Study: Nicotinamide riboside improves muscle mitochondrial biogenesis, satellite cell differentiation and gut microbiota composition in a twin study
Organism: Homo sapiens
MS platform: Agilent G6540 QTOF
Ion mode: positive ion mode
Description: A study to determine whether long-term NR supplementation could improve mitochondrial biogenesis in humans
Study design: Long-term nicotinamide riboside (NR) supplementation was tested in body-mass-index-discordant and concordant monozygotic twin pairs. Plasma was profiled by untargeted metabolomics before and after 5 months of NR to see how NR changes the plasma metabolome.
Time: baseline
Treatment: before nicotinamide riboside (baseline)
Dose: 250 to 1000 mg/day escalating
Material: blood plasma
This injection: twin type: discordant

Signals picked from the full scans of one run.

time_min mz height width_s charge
3.58 146.118 3.1e4 7 1
3.61 323.053 4.8e3 5 1
3.61 302.123 3.4e3 6 1
3.62 382.379 6.5e3 9 -
3.68 438.379 4.7e3 69 -
3.78 526.431 3.3e3 62 -
3.78 452.394 2.5e3 62 -
3.78 284.295 2.5e3 29 -
3.79 262.165 3.7e3 6 1
3.81 394.352 3.9e3 70 -
3.82 310.311 3.2e3 32 1
3.86 144.102 5.4e4 6 1
3.90 570.457 2.4e3 56 -
3.95 482.405 4.0e3 62 -
3.96 468.389 2.5e3 61 -
3.97 130.159 3.9e3 31 1
3.97 198.128 3.0e3 69 -
4.00 178.086 3.5e3 6 1
4.03 125.107 2.7e3 39 -
4.06 118.086 1.7e6 6 1
4.06 235.165 3.4e4 4 1
4.06 59.073 1.1e4 5 1
4.06 176.139 9.0e3 6 1
4.06 162.124 8.3e3 6 1
4.06 156.042 8.1e3 6 1
4.06 58.065 7.5e3 4 -
4.06 140.068 3.2e3 6 -
4.06 257.147 2.6e3 4 -
4.11 192.139 2.4e3 49 -
4.18 144.982 5.3e3 53 1
4.21 130.086 4.3e4 4 1
4.24 166.087 3.4e5 4 1
4.24 120.081 5.2e4 4 1
4.32 132.102 4.6e5 4 1
4.32 86.096 7.4e4 4 1
4.32 186.112 7.0e3 4 1
4.35 144.080 3.7e3 3 -
4.35 132.081 2.5e3 5 -
4.36 205.097 3.0e5 4 1
4.36 188.071 8.4e4 4 1
4.36 243.053 9.3e3 3 1
4.36 159.091 6.7e3 4 1
4.36 146.060 5.6e3 4 -
4.36 409.186 2.9e3 3 -
4.36 118.065 2.8e3 4 -
4.36 249.061 2.4e3 4 -
4.37 209.092 9.4e3 4 1
4.37 151.096 2.4e3 66 -
4.43 144.102 1.1e4 4 1
4.43 130.086 3.0e3 3 -
4.45 338.341 3.6e3 35 -
4.46 229.155 1.2e4 5 1
4.46 194.118 3.1e3 51 -
4.50 148.097 8.6e3 4 1
4.54 132.102 2.8e5 3 1
4.54 138.055 1.6e5 4 1
4.54 86.096 5.8e4 3 1
4.54 248.150 9.0e3 4 1
4.59 146.980 3.0e3 51 -
4.62 195.123 3.3e3 29 1
4.62 122.081 2.4e3 18 -
4.64 121.051 7.7e3 68 -
4.70 64.016 3.0e4 10 1
4.70 105.042 4.6e3 9 -
4.71 838.835 6.8e3 11 -
4.71 702.861 6.7e3 10 -
4.71 770.848 6.1e3 11 -
4.72 226.952 9.2e4 5 1
4.72 90.977 8.2e4 6 1
4.72 158.964 3.5e4 6 1
4.72 362.926 1.7e4 6 1
4.72 294.939 1.2e4 6 1
4.72 634.874 6.9e3 9 1
4.73 430.912 1.6e4 6 1
4.73 498.900 1.2e4 7 1
4.73 566.887 8.1e3 10 1
4.73 282.120 2.7e3 4 1
4.74 1246.757 3.6e3 10 -
4.76 1042.797 4.6e3 10 -
4.77 1178.771 3.9e3 10 -
4.78 974.810 4.4e3 10 1
4.79 1314.745 3.0e3 10 1
4.79 1450.718 2.9e3 9 1
4.79 1382.731 2.8e3 10 1
4.80 1110.784 4.2e3 10 1
4.81 906.822 5.2e3 11 1
4.89 150.058 9.5e3 3 1
4.92 482.404 2.3e3 126 -
4.97 203.139 5.3e3 3 -
4.98 146.980 2.5e3 14 -
5.00 144.982 5.4e3 15 -
5.04 213.000 4.0e3 4 -
5.05 403.009 3.2e3 3 -
5.05 178.086 2.7e3 4 -
5.06 438.378 2.5e3 140 -
5.12 118.086 1.6e5 3 1
5.12 72.081 4.0e4 2 1
5.12 148.097 2.4e3 3 -
5.13 162.113 2.6e6 3 1
5.13 158.964 2.6e3 5 -
5.14 116.071 3.7e5 3 1
5.14 70.065 3.8e4 3 1
5.14 184.095 8.6e3 3 1
5.14 160.035 8.2e3 2 -
5.14 138.053 5.7e3 3 -
5.15 203.053 3.2e3 6 -
5.23 229.154 7.4e3 7 1
5.25 195.122 4.1e3 73 -
5.34 182.081 7.3e4 4 1
5.34 204.061 2.2e4 3 1
5.34 165.055 8.5e3 2 1
5.34 136.075 6.4e3 2 1
5.34 220.036 5.7e3 2 -
5.34 226.045 3.3e3 4 -
5.34 430.160 2.6e3 18 1
5.37 151.096 3.2e3 56 -
5.41 144.102 2.9e3 3 -
5.43 383.116 8.8e4 12 1
5.43 122.081 7.8e4 23 -
5.44 198.097 6.1e3 15 -
5.44 194.118 5.1e3 45 -
5.44 205.058 4.1e3 12 -
5.50 173.092 6.8e3 3 -
5.53 203.053 2.7e5 12 1
5.53 219.027 2.0e4 13 -
5.53 360.323 8.2e3 16 -
5.54 141.066 1.5e4 3 1
5.57 143.081 3.9e3 3 1
5.58 123.085 4.5e3 21 -
5.59 523.045 6.2e3 2 -
5.59 795.055 3.1e3 2 -
5.59 251.036 2.6e3 3 -
5.59 148.004 2.4e3 3 -
5.60 126.022 1.1e4 3 -
5.60 104.071 8.3e3 17 1
5.60 398.031 4.7e3 3 -
5.60 420.013 3.4e3 3 1
5.61 169.986 4.2e3 5 -
5.67 224.128 8.7e3 4 1
5.67 162.113 6.9e3 3 -
5.67 64.016 6.8e3 3 -
5.67 226.952 3.4e3 2 -
5.71 122.081 1.2e5 6 1
5.73 104.071 8.5e3 5 1
5.78 132.077 4.9e5 2 1
5.78 263.147 3.5e4 2 1
5.78 154.059 7.9e3 2 -
5.78 285.129 3.3e3 2 -
5.84 122.081 7.7e4 5 -
5.84 90.055 4.3e4 3 1
5.84 104.070 4.7e3 4 1
5.87 217.130 5.2e3 3 -
5.87 189.123 4.8e3 2 -
5.91 129.066 9.1e4 2 1
5.91 83.060 4.0e3 2 -
5.92 118.061 1.6e4 3 1
5.93 147.113 4.1e3 4 -
5.99 120.065 5.4e4 3 -
5.99 74.060 7.5e3 3 -
5.99 102.055 5.3e3 3 -
6.03 175.108 1.2e4 3 -
6.09 134.081 4.4e3 2 -
6.11 76.039 1.1e4 2 -
6.16 269.125 4.0e3 3 -
6.24 391.284 2.6e3 30 -
6.26 166.053 3.2e3 4 -
6.30 184.144 2.4e3 6 -
6.31 147.077 6.7e5 4 1
6.31 130.050 1.5e5 4 1
6.31 169.058 2.4e4 3 1
6.31 84.044 7.9e3 4 1
6.31 101.071 5.3e3 3 -
6.31 185.032 4.3e3 4 -
6.31 191.114 3.4e3 2 -
6.31 191.040 3.2e3 6 -
6.31 315.127 3.0e3 2 -
6.31 365.105 2.8e3 3 -
6.31 229.118 2.6e3 4 1
6.31 342.063 2.5e3 2 -
6.32 410.049 3.1e3 4 -
6.35 106.050 6.0e3 3 -
6.37 122.081 1.9e4 38 -
6.37 188.176 3.0e3 2 -
6.42 258.110 3.5e4 3 1
6.42 368.999 4.4e3 21 1
6.42 479.069 3.3e3 3 -
6.42 87.055 2.6e3 3 -
6.43 133.061 2.9e4 3 1
6.43 315.080 1.7e4 7 1
6.43 715.008 3.3e3 15 1
6.43 714.001 2.6e3 15 -
6.43 1061.016 2.5e3 9 1
6.45 293.099 1.4e5 5 1
6.45 347.017 3.3e4 9 -
6.45 692.020 1.0e4 7 -
6.46 693.027 1.4e4 7 1
6.46 346.010 1.4e4 9 -
6.46 147.113 8.5e3 4 -
6.46 1037.028 4.8e3 7 -
6.46 160.061 3.9e3 5 1
6.47 1038.030 7.4e3 7 1
6.47 691.022 3.2e3 7 -
6.47 345.022 2.8e3 9 -
6.47 1060.010 2.4e3 9 -
6.48 348.020 5.4e3 9 1
6.49 170.093 7.8e4 5 1
6.49 124.087 5.8e3 6 1
6.54 148.061 1.2e4 3 1
6.55 176.103 1.1e5 3 1
6.55 159.077 2.5e4 3 1
6.55 522.112 4.2e3 3 -
6.55 521.105 2.4e3 2 -
6.56 219.097 2.8e3 4 -
6.58 203.150 1.8e4 6 1
6.59 353.135 2.8e3 3 -
6.74 217.082 2.1e4 3 1
6.86 175.145 2.4e3 3 -
6.95 189.160 8.8e3 3 1
6.99 156.077 2.3e5 4 1
6.99 110.071 1.2e4 4 -
6.99 178.059 5.5e3 4 1
7.00 161.129 5.8e3 2 -
7.03 189.135 4.9e3 2 -
7.07 170.093 1.2e5 4 1
7.15 175.119 1.8e5 3 1
7.15 197.101 2.7e3 4 -
7.15 349.230 2.6e3 2 -
7.29 147.113 9.8e4 3 1
7.29 130.086 1.4e4 3 1
7.35 133.097 2.5e4 3 1
7.35 116.071 6.6e3 3 -
7.35 115.087 2.6e3 4 -
7.47 276.119 2.9e3 3 -
7.55 355.011 2.5e3 3 -
7.60 151.035 7.4e3 5 1
7.60 110.008 2.5e3 6 -
7.69 349.018 7.8e3 4 1
7.91 241.032 4.1e3 4 -
7.94 263.088 2.7e3 4 -
7.95 293.098 2.1e4 4 1
8.03 228.196 2.4e3 32 1
8.14 214.918 4.7e3 5 -
8.15 167.013 9.0e3 11 1
8.15 125.986 7.7e3 10 -
8.15 255.945 5.6e3 7 1
8.15 318.876 2.9e3 5 -
8.40 420.008 3.0e3 4 -
8.88 192.138 3.5e3 204 -
10.50 436.342 2.9e3 101 -
10.62 391.284 7.4e3 127 1
10.63 383.399 2.5e3 54 -
10.66 195.123 6.9e3 40 -
10.69 663.454 7.4e3 4 1
10.69 537.535 2.7e3 4 1
10.69 708.511 2.5e3 4 1
10.71 565.566 2.4e3 5 1
